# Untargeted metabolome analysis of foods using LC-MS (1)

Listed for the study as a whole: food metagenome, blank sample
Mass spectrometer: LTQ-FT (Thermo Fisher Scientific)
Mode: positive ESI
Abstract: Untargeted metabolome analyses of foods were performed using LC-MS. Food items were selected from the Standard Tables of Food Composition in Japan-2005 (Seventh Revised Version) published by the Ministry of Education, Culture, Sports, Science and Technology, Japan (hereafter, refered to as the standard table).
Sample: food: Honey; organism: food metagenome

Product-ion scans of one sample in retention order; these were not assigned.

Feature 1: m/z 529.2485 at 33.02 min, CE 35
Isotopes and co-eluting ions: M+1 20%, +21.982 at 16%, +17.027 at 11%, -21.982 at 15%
mass/charge  relative abundance
367.2741  100
511.2620  50
349.2669  12
331.3028  8
493.4569  6
409.3758  5
433.3262  4
271.2106  4
247.0550  4
460.4548  3
187.0728  3
410.2549  3
202.2047  3
229.1032  3
483.1386  2
325.1893  2
414.1820  2
519.8463  2
386.9564  2

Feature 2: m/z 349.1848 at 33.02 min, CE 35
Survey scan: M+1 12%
mass/charge  relative abundance
187.0807  100
331.2512  56
169.0312  42
340.1922  19
332.0645  13
151.0432  8
312.9069  8
259.2951  8
204.9879  7
304.7831  5
280.1417  5
283.2421  4
223.2324  4
287.2817  3
314.2454  3
200.2501  3
157.0632  3
302.0777  3
300.8112  3
290.2461  3
303.1306  3
321.1641  2
110.9374  2
214.9883  2
242.2091  2

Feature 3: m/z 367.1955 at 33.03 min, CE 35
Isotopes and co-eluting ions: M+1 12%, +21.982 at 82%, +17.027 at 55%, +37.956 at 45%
mass/charge  relative abundance
350.1215  100
332.1832  25
205.9784  19
358.7651  19
204.9147  18
278.1874  13
351.1110  11
333.1058  11
327.1525  8
187.0872  7
219.1678  7
325.7715  6
329.0638  6
340.3784  6
260.1960  5
362.4006  5
188.0587  5
145.1162  5
269.2640  4
298.2131  4
156.9104  4
182.9903  4
271.3345  4
308.2705  3
161.1166  3
233.1775  3
265.0099  3
315.2659  3

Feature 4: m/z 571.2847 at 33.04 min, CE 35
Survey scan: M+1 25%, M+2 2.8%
mass/charge  relative abundance
204.9898  100
206.0158  59
187.9330  35
189.0802  18
554.4525  6
553.8114  4
508.4626  3

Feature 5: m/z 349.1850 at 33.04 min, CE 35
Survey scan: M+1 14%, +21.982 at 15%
mass/charge  relative abundance
187.0161  100
331.0935  47
168.8879  38
340.2638  17
151.1067  14
313.1739  11
123.0746  7
332.1190  6
303.2067  6
157.0966  5
305.1182  5
280.2251  4
188.1112  4
289.1998  3
268.0099  3
327.0222  3
285.1762  2
295.0819  2

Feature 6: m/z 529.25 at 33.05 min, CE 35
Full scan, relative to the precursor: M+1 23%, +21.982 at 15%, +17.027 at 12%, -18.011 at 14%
mass/charge  relative abundance
367.3334  100
511.1544  43
247.0585  23
349.3062  18
409.1432  16
229.1245  14
493.2326  11
511.9880  8
271.0107  7
313.2818  5
331.2189  5
366.6838  5
332.3392  4
348.2534  4
506.3463  4
301.2798  4
368.2079  3
497.7950  3
494.4183  3
254.2454  3
202.0179  2
188.0484  2
230.0370  2
357.7091  2
200.8769  2

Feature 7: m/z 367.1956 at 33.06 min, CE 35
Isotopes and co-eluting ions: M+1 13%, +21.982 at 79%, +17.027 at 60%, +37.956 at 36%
mass/charge  relative abundance
350.1317  100
332.2955  23
206.0007  19
358.7942  19
327.2291  17
340.8868  15
153.0364  15
351.0652  14
205.1993  14
187.1869  12
277.7602  12
248.1412  10
188.0138  9
355.9537  9
180.1373  8
322.2299  8
264.0403  6
355.0272  4
280.0820  4
170.9171  4
318.1343  3
359.7034  3
230.2781  3
242.0357  3
299.2823  3
345.2919  2

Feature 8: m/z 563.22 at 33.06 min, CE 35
mass/charge  relative abundance
545.2563  100
205.0094  100
401.1963  49
187.8487  36
546.3493  29
400.2312  28
511.5021  23
421.2224  20
363.0930  17
503.2776  15
373.3594  15
542.6331  14
544.2667  12
339.0870  12
526.5914  9
443.1904  8
337.2910  8
348.3331  8
255.9979  8
519.6107  7
408.1385  6
472.3422  4
473.2211  4

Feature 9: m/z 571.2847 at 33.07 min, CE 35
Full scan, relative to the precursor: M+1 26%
mass/charge  relative abundance
205.0366  100
206.1172  57
188.0622  38
189.0415  26
554.0513  9
368.1422  3

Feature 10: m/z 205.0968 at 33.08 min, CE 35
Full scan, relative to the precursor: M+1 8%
mass/charge  relative abundance
188.0035  100

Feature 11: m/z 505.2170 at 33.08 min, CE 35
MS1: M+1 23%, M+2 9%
mass/charge  relative abundance
487.2416  100
205.0464  99
421.2519  51
188.0020  35
486.5285  28
492.8152  15
451.2231  15
495.8393  13
343.2200  9
491.1419  9
318.0773  8
483.3626  7
146.1283  6
474.3790  6
445.2495  6
459.4941  6
487.9947  5
336.0079  4
406.1779  4
469.3457  4
324.2488  4
342.2433  4
390.2464  3
354.3386  3
407.1223  3
468.3035  3
175.1297  3
307.2111  3

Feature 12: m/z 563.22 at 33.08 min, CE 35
mass/charge  relative abundance
544.9299  100
204.9653  70
473.3638  23
383.2568  21
546.4584  21
554.3865  20
502.6874  18
527.3737  18
518.4938  17
401.1835  16
545.7327  15
187.9510  15
252.1423  13
519.5199  12
464.2560  12
345.2226  11
488.4498  10
543.3349  10
425.3673  10
526.7044  8
282.1015  8
337.2946  8
314.3191  7
355.9908  7
493.3306  7
355.1447  6
402.2958  6
287.1371  5

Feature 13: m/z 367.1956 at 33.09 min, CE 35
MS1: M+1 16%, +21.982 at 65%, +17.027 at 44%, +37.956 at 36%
mass/charge  relative abundance
350.1147  100
206.0606  28
359.2116  23
332.3908  20
360.0408  14
293.3488  14
205.0574  11
229.9274  11
314.1677  9
327.3137  8
171.1582  8
346.6864  8
351.2666  8
341.3043  7
188.0884  7
245.1909  6
251.1534  6
353.2019  5
322.1845  5
195.0330  5
278.2671  5
299.1244  4
272.1594  4
248.2445  4
309.3394  4
166.0153  4
323.2286  4
311.0807  4

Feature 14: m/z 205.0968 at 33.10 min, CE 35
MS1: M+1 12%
mass/charge  relative abundance
188.0077  100

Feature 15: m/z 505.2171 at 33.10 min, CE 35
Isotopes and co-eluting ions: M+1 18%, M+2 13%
mass/charge  relative abundance
205.0605  100
487.3655  88
421.3031  39
486.7177  36
188.0675  34
451.2403  10
495.5692  9
469.3806  8
492.4562  7
450.3313  7
468.7308  6
372.1255  6
423.3651  4
343.2543  4
336.1813  4
476.7945  4
145.9588  4
426.9147  4
263.2645  3
484.4225  3
406.2604  3
491.6802  3
373.7576  3
370.2466  3
414.7164  3
354.2522  3
341.0714  2
493.0958  2

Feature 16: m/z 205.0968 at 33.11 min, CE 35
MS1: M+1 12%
mass/charge  relative abundance
189.0208  100
188.1404  4

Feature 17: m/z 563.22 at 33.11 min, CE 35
mass/charge  relative abundance
205.1285  100
545.2873  77
187.9574  28
473.1158  20
474.3152  15
526.5413  14
436.8863  10
369.2852  9
373.1498  9
544.1148  8
443.0941  8
492.3320  7
314.8676  7
546.2659  7
401.3382  7
310.1835  6
442.3571  6
503.2502  6
256.9559  6
481.7860  6
491.4291  6
429.2258  5
467.0134  4
252.2986  4
519.5799  4
434.2792  4
341.2637  4
480.3105  3

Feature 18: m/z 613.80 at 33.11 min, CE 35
mass/charge  relative abundance
595.2961  100
596.2996  97
523.2202  41
433.0425  32
361.3665  27
598.7585  26
585.4693  25
484.2956  22
578.5165  21
409.2894  20
581.8798  14
455.0268  13
541.1047  13
205.0138  12
566.9295  11
571.4703  10
421.0953  9
355.8277  8
565.6493  8
577.0717  8
530.1508  7
559.3311  7
187.9874  7
407.1102  7
373.0674  7
423.1615  6
363.1287  6
570.7972  6

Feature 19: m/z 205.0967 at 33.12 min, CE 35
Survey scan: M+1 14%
mass/charge  relative abundance
187.9847  100

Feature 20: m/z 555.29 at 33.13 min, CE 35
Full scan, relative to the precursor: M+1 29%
mass/charge  relative abundance
205.0518  100
188.0337  49
537.2877  28
435.2881  4
315.2438  2
538.6055  2
409.2697  2

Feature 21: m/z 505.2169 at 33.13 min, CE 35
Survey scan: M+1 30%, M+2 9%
mass/charge  relative abundance
205.1168  100
487.1743  56
188.0347  28
421.2208  26
451.1751  8
307.0789  5
426.7051  5
423.7898  5
487.9148  5
415.8428  4
415.1150  4
469.2096  3
372.3384  3
325.1564  3
481.8231  3
478.5144  3
354.2200  2
378.0430  2
309.9116  2

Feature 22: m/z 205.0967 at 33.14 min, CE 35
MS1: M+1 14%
mass/charge  relative abundance
188.9642  100

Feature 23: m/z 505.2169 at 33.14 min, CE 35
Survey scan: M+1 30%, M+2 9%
mass/charge  relative abundance
488.3197  100
204.9156  48
206.0528  40
487.3224  31
188.0687  30
452.0353  26
470.2025  21
391.2588  17
492.7935  16
189.0596  12
325.9691  12
345.3235  10
413.8800  10
344.2969  10
489.2251  9
422.3799  8
325.2977  8
490.4249  8
308.0518  8
497.0653  7
451.1906  6
424.7628  6
318.2415  6
337.3112  5
416.2080  5
357.4104  4
283.9561  4
475.0762  4

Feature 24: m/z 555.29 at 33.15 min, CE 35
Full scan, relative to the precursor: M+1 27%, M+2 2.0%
mass/charge  relative abundance
204.9872  100
188.0968  49
537.1407  15
519.3362  3
409.3130  2

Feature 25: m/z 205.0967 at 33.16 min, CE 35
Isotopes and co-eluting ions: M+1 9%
mass/charge  relative abundance
189.0116  100
188.3234  8

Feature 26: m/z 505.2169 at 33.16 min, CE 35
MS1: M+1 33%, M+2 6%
mass/charge  relative abundance
488.2674  100
205.0015  44
487.3214  38
206.0537  26
188.0850  23
422.3328  19
307.2908  17
452.2434  14
386.3586  13
189.0201  13
344.1436  12
470.1819  11
496.9913  10
415.5082  9
308.1291  6
425.1493  6
484.3035  5
494.8713  4
370.2145  4
236.1960  4
479.2939  4
376.0321  4
373.0708  4
489.1927  4
389.2160  3
417.4432  3
446.3165  3
427.9166  3

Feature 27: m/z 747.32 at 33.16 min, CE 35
mass/charge  relative abundance
729.4716  100
507.2028  79
728.8434  51
489.0851  46
362.7908  38
603.5316  25
730.2946  25
717.2682  23
471.0335  23
722.1905  21
543.1643  19
723.5169  19
567.4179  18
700.8140  16
659.1152  16
585.2768  14
622.5616  14
345.2209  13
693.0668  13
657.6653  12
478.2820  12
327.2327  12
706.4830  11
720.4534  11
626.9726  10
456.0007  10
547.2812  10
435.2108  10

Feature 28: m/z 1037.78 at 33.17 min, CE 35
mass/charge  relative abundance
1019.8553  100
1022.3622  77
1016.7067  50
998.7136  39
1004.8248  31
974.9467  28
987.5615  26
977.8583  24
1003.4844  24
1017.7844  24
1002.5327  23
1006.3947  23
1023.0243  22
1023.7357  20
983.8877  19
1020.9235  18
973.8326  18
1014.8594  17
1011.5894  16
1000.6316  15
1007.8118  15
1025.5815  15
995.7810  14
708.3494  5
676.3945  5
681.3706  4
643.1035  3

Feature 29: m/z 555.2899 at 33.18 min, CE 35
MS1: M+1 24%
mass/charge  relative abundance
205.0764  100
188.0261  40
536.9269  6
537.6543  3
409.1199  3
315.0629  2
405.2628  2

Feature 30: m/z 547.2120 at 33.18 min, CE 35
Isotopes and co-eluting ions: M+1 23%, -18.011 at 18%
mass/charge  relative abundance
205.0887  100
529.3746  41
367.3564  31
188.1305  19
528.2828  17
511.1885  16
315.1440  14
537.8900  14
421.3320  11
458.1093  9
501.1746  9
384.7188  8
520.0117  8
538.9352  7
385.9962  6
469.3046  6
383.4192  6
330.2956  5
439.2756  5
265.0812  5
399.4554  5
427.2209  5
349.3710  5
390.0751  5
530.2154  4
371.2558  4
438.3304  4
487.3607  4

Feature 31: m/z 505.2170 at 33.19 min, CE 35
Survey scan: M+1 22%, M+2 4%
mass/charge  relative abundance
488.2590  100
487.2363  60
205.0964  58
206.1495  46
470.0374  25
422.1851  22
188.1529  20
189.0084  16
307.2974  12
344.3260  11
325.2540  10
489.3338  9
326.2256  9
421.0801  8
452.4000  8
479.5744  7
368.1841  6
425.2717  6
146.8987  5
308.2795  5
497.3299  4
345.2983  4
407.3567  4
380.3474  4
318.3936  3
160.0018  3
457.0302  3
451.3722  3

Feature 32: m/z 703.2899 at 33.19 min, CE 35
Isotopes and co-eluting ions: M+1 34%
mass/charge  relative abundance
204.9678  100
685.0838  68
645.2241  28
459.3456  23
463.1806  20
445.0718  9
220.0030  8
282.9046  8
422.2113  7
621.5546  6
426.3453  6
446.1935  5
667.3985  5
659.4284  5
427.2757  4
564.4250  4

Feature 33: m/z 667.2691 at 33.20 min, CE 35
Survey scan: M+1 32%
mass/charge  relative abundance
205.0621  100
649.4855  44
631.6191  29
655.6469  27
646.3859  24
368.2110  23
648.8445  23
638.9808  22
187.9298  20
462.9596  16
520.7230  14
656.6282  13
486.9845  12
606.9870  11
636.3500  11
621.2222  10
568.7512  10
450.9566  9
648.0395  9
630.9968  8
505.2512  8
510.8068  8
595.4806  8
623.4228  7
508.0704  7
341.9620  7
592.3563  6
612.5207  6

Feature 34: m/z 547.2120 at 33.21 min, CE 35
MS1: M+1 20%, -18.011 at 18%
mass/charge  relative abundance
205.0603  100
529.5092  54
188.0902  28
528.8806  22
367.0671  15
366.3399  15
538.4376  14
535.1593  14
487.2023  13
385.4693  12
399.0038  11
511.3738  10
224.0739  9
382.2747  9
537.7250  8
448.7554  8
451.1352  8
482.4858  7
515.3834  7
442.4532  6
530.4480  6
428.4773  5
282.2490  4
501.2102  4
519.5406  4
443.4893  4
502.3559  4
402.0235  4

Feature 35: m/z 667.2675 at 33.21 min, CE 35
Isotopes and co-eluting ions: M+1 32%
mass/charge  relative abundance
205.1025  100
648.6566  63
655.1509  43
649.6003  38
463.1891  32
630.7100  27
631.3872  23
613.5868  18
469.2970  15
307.3215  15
435.4089  15
583.0840  14
188.1539  12
482.5309  12
407.4801  10
497.5099  9
427.2877  8
608.7266  8
473.4132  8
520.0070  8
514.1304  7
464.2668  7
614.2602  7
486.9648  6
522.9598  6
516.4694  6
548.4326  5
388.3834  5

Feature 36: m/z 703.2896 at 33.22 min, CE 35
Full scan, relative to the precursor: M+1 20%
mass/charge  relative abundance
204.9458  100
685.0319  70
463.0096  35
688.6207  21
667.4773  20
541.6384  18
476.0090  13
333.3753  13
649.3193  10
403.4753  9
427.2650  9
631.3076  7
283.2957  7
676.5665  7
576.2875  6
630.1529  6
295.0948  5
360.2500  5
499.2895  5
481.3766  4
510.0533  4
540.4221  3
383.4229  3
642.7954  3
445.5148  3
282.2094  3
686.5937  2
523.3104  2

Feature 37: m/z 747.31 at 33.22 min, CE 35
mass/charge  relative abundance
345.3979  100
718.9041  74
611.9309  65
489.1710  62
471.0261  54
568.2632  49
720.5018  43
683.6357  40
308.3344  38
638.8462  37
691.2770  33
693.6351  32
327.0457  32
539.3578  26
620.0449  22
363.2997  17
549.3801  16
541.2271  10

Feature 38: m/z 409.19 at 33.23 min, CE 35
mass/charge  relative abundance
205.0407  100
391.2599  33
188.0623  23
146.0099  4
362.7392  4
319.2651  4
339.9805  3
373.1795  3
397.3044  3
229.2538  3
311.1252  3
381.1303  2
365.1990  2
290.0387  2
328.0955  2
355.1449  2
289.1645  2
377.7174  2
364.2635  2

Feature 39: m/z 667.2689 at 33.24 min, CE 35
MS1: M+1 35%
mass/charge  relative abundance
204.9627  100
649.4210  67
463.2207  26
648.7316  24
187.9906  24
631.5670  19
487.2444  19
613.2881  13
576.5960  10
577.2857  10
505.2869  8
639.4323  7
546.4572  7
640.1058  5
630.3419  5
340.3987  5
623.1203  4
624.9470  4
242.9325  4
656.5069  3
569.6961  3
335.1059  3
579.8157  3

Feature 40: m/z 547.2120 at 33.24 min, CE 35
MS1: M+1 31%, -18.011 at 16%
mass/charge  relative abundance
205.0852  100
529.0323  46
188.0652  30
385.2186  23
516.7051  15
366.1707  13
457.1779  11
529.6744  10
466.8266  10
510.9766  9
441.4171  8
538.0470  8
474.5328  6
530.3098  5
427.2102  5
368.1359  5
510.3022  5
414.9716  4
519.1984  3
493.2076  3
458.7693  3

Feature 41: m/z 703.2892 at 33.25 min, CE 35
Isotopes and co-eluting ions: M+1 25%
mass/charge  relative abundance
205.1229  100
685.4404  67
463.1300  60
480.9606  25
445.1951  17
283.1439  16
523.1416  15
301.1846  13
649.3879  13
666.9490  12
431.4053  11
337.0643  11
498.8275  10
264.9974  10
657.5370  9
541.0844  8
282.2761  7
427.4861  7
497.5239  7
505.1628  5
403.2708  4
624.5356  4
619.4481  4
426.7781  4
287.2882  3
631.1295  3
562.0687  3
496.3693  3

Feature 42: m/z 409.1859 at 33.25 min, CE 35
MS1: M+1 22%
mass/charge  relative abundance
205.0800  100
188.0602  17
391.3029  12
373.1140  4
380.4136  4
363.0086  3
229.1642  3
145.9807  3
399.7076  3
388.6745  2
187.0959  2

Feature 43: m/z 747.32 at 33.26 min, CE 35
mass/charge  relative abundance
729.3582  100
507.0355  86
711.1005  64
363.0615  56
471.0619  49
489.2768  48
720.0947  44
345.1385  37
327.0972  34
543.2070  28
675.3400  27
738.1037  22
585.2900  20
434.9307  19
566.3747  18
719.2197  16
309.2591  16
525.0081  15
734.7280  15
626.4168  15
730.3782  13
717.3124  12
618.0730  11
737.3889  10
632.2542  10
685.3096  10
476.8414  10
688.3871  9

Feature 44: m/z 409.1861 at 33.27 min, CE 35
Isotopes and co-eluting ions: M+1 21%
mass/charge  relative abundance
205.1031  100
188.0462  32
391.2841  13
399.9149  4
348.2166  3
392.3932  3
373.0941  3
362.0171  3
258.9511  2
363.1280  2

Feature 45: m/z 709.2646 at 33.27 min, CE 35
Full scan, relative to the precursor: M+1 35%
mass/charge  relative abundance
204.9738  100
547.1459  50
691.3697  47
529.1924  34
697.7462  26
690.4736  25
655.6217  22
324.8846  22
607.8328  14
625.3477  13
322.9571  12
555.3318  12
650.0720  11
624.4957  11
695.9138  10
661.0302  10
278.0064  8
679.3499  7
367.0093  7
590.7473  7
489.4724  7
368.2097  7
672.1644  6
654.9316  6
609.4828  6
673.3323  6
670.2471  5
559.6461  5

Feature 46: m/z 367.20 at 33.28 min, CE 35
mass/charge  relative abundance
349.1562  100
204.9401  95
331.1237  22
187.1216  20
358.1368  19
247.1545  14
271.1161  12
277.1678  10
276.0557  10
286.3034  9
321.3383  6
240.9608  5
132.1257  5
307.0023  5
337.1136  4
169.0863  4
229.1756  4
313.2926  4
301.2141  4
230.0683  4
319.1852  3
287.1534  3
339.3824  3
175.0613  3
248.9648  3
350.2132  3
186.0444  2
311.0599  2

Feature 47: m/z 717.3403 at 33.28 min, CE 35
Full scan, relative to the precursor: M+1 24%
mass/charge  relative abundance
699.2081  100
537.0946  48
325.1463  30
681.4006  28
675.8565  25
205.1916  24
512.8998  18
704.1236  17
674.8940  13
705.1797  13
700.1442  12
552.2966  12
597.2642  11
695.7271  10
249.1036  10
674.1385  8
332.8386  8
314.3737  7
495.2824  7
512.1065  7
609.5638  7
289.0004  6
305.2908  6
459.3093  6
443.1882  5
590.2203  5
494.5461  5
476.3000  5

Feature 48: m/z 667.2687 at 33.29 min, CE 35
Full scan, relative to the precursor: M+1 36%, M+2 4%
mass/charge  relative abundance
326.1036  100
507.3792  58
188.1113  55
614.5651  42
367.1785  26
378.3891  13
501.7938  9
517.4726  9

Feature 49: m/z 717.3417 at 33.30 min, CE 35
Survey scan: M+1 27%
mass/charge  relative abundance
699.4325  100
555.2831  65
702.8295  42
324.9805  41
681.1229  37
695.9341  35
513.1860  34
477.0418  32
367.3037  32
657.2479  30
698.7341  30
494.4818  28
314.7666  28
683.9330  24
689.7440  23
258.8666  22
374.2105  22
662.6390  18
297.0164  15
537.3353  15
655.4158  13
663.3525  12
634.9677  11
205.0363  11
391.6876  9
619.2021  9
528.8439  9
643.6679  8

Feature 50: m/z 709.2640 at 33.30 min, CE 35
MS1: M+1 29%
mass/charge  relative abundance
205.0130  100
691.2305  51
546.7888  31
673.4178  23
200.2378  14
324.9208  14
619.3338  12
563.5601  12
536.4822  10
672.3190  10
527.2825  9
650.2736  6
353.1448  6
586.3859  5
379.2256  5
585.2034  4
589.8206  4
559.9183  4
532.9730  4
690.2892  4
433.0787  3
618.7033  3
565.6954  3
367.3839  3
487.4463  3
594.0646  3

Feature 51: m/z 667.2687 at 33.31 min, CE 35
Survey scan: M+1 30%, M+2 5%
mass/charge  relative abundance
204.9983  100
650.2678  93
205.9955  61
632.2800  36
506.2386  33
627.3638  27
578.0070  21
651.2039  20
656.1308  19
464.1534  17
188.1495  16
189.0866  14
649.3600  13
584.2516  13
488.1196  13
403.4648  12
445.3218  12
658.9791  11
578.9127  11
572.1015  11
383.2533  11
606.1838  11
411.2709  10
542.1562  10
580.6640  10
549.8304  9
608.7314  9
642.8176  9
